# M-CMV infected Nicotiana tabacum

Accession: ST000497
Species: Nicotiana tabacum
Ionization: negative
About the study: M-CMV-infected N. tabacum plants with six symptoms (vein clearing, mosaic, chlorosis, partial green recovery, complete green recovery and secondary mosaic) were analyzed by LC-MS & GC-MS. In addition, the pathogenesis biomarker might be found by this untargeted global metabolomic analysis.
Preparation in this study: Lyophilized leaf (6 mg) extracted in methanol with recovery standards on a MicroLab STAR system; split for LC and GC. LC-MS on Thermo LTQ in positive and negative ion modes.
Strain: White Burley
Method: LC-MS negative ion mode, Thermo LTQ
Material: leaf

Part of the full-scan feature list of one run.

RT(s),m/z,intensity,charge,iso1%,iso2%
351,359.4,1.2e4,-,-,-
351,375.3,9.7e3,1,28,-
351,715.5,8.3e3,-,-,-
351,716.3,6.1e3,-,-,-
351,599.4,5.8e3,1,48,-
352,858.2,7.8e4,1,41,-
352,831.9,7.5e4,-,-,-
352,403.5,4.2e4,1,39,-
352,874.7,9.4e3,1,71,-
352,761.7,7.2e3,-,-,-
352,717.7,1.8e4,-,-,-
352,356.4,1.7e4,-,-,-
352,719.7,6.1e3,-,-,-
353,297.4,6.5e3,-,-,-
353,513.3,1.3e4,1,31,12
353,867.5,5.5e3,-,-,-
354,745.3,1.4e5,1,49,-
354,846.3,1.2e4,1,48,-
354,334.6,7.0e3,1,18,-
354,828.4,6.0e3,-,-,-
354,173.0,1.4e4,-,-,-
354,860.2,1.0e4,1,37,-
355,669.6,7.5e3,-,-,-
355,844.3,2.5e4,1,51,-
355,682.8,5.5e3,-,-,-
355,480.4,1.3e5,1,34,6
355,570.1,1.6e4,1,31,-
355,542.1,9.7e3,1,50,-
355,556.2,8.2e3,1,28,-
355,396.0,5.6e3,-,-,-
356,397.0,2.5e4,-,-,-
356,279.4,2.1e4,1,20,-
356,353.0,1.9e4,1,22,-
356,564.7,1.1e4,-,-,-
356,297.4,9.5e3,1,17,-
358,599.4,6.0e4,1,36,9
359,527.6,1.2e4,1,36,14
359,383.5,7.0e3,1,23,-
360,857.4,1.4e4,-,-,-
360,867.8,5.8e3,-,-,-
360,750.6,3.1e4,-,-,-
360,396.9,2.0e4,1,20,-
360,841.6,6.5e3,-,-,-
361,559.6,3.9e4,-,-,-
361,870.5,8.3e3,-,-,-
361,788.6,8.3e3,-,-,-
361,658.4,6.4e3,-,-,-
361,518.6,1.8e4,-,-,-
361,695.6,1.1e4,1,59,-
361,907.4,1.0e4,-,-,-
361,396.6,7.3e3,-,-,-
361,773.8,5.8e3,-,-,-
362,789.7,1.5e4,-,-,-
362,475.6,6.8e3,-,-,-
362,460.6,6.4e3,-,-,-
363,837.6,6.4e4,1,45,18
363,743.6,6.8e4,-,-,-
363,350.7,1.2e4,1,23,-
364,183.2,6.0e3,-,-,-
365,831.3,4.5e4,-,-,-
365,817.6,1.3e4,-,-,-
365,777.7,7.6e3,1,63,-
365,744.6,3.1e4,-,-,-
366,774.7,1.8e4,1,58,-
366,652.7,9.6e3,-,-,-
366,807.9,9.1e3,-,-,-
366,803.6,7.5e3,-,-,-
367,373.0,6.5e4,1,19,-
367,311.5,3.7e4,1,25,-
367,788.4,1.4e4,-,-,-
367,409.5,5.7e3,1,30,-
367,328.4,5.5e3,-,-,-
368,832.1,3.0e5,1,46,-
368,741.6,8.6e4,1,46,-
368,329.1,3.4e4,1,18,-
368,726.7,1.2e4,1,52,22
368,802.6,7.9e3,-,-,-
368,671.6,7.6e3,1,55,-
368,776.7,6.2e3,-,-,-
368,908.1,2.6e4,-,-,-
369,857.5,8.2e3,-,-,-
369,766.6,7.2e3,1,55,-
369,681.8,5.9e3,-,-,-
370,818.6,1.4e5,1,44,-
370,808.3,9.0e3,1,45,-
370,794.5,7.0e3,-,-,-
371,517.6,3.7e4,-,-,-
371,817.7,2.1e5,-,-,-
371,909.2,1.2e4,1,40,-
371,907.5,1.1e4,-,-,-
371,680.8,1.1e4,-,-,-
371,280.4,9.4e3,-,-,-
373,873.7,1.4e4,-,-,-
373,674.8,6.5e3,-,-,-
373,846.3,6.1e3,1,59,-
373,373.0,6.8e5,1,19,4
373,255.3,6.2e5,1,19,2
373,329.1,4.2e5,1,19,-
373,815.7,4.0e5,1,51,-
373,90.9,1.7e5,-,-,-
373,135.0,1.5e5,1,6,3
373,659.2,1.0e5,1,45,12
373,328.5,9.4e4,-,-,-
373,347.5,3.2e4,-,-,-
373,167.1,9.2e3,1,21,-
373,766.6,7.0e3,1,48,-
373,370.9,6.6e3,-,-,-
374,372.3,2.4e5,-,-,-
374,822.4,6.7e3,-,-,-
374,133.0,6.4e3,-,-,-
374,787.8,6.3e3,-,-,-
374,820.4,4.4e4,-,-,-
374,166.1,1.3e4,-,-,-
374,894.2,1.1e4,1,61,-
375,869.5,5.8e3,-,-,-
376,145.0,2.4e4,-,-,-
377,165.1,1.8e4,-,-,-
377,317.7,5.8e3,-,-,-
379,161.0,1.1e4,-,-,-
379,254.6,8.5e3,-,-,-
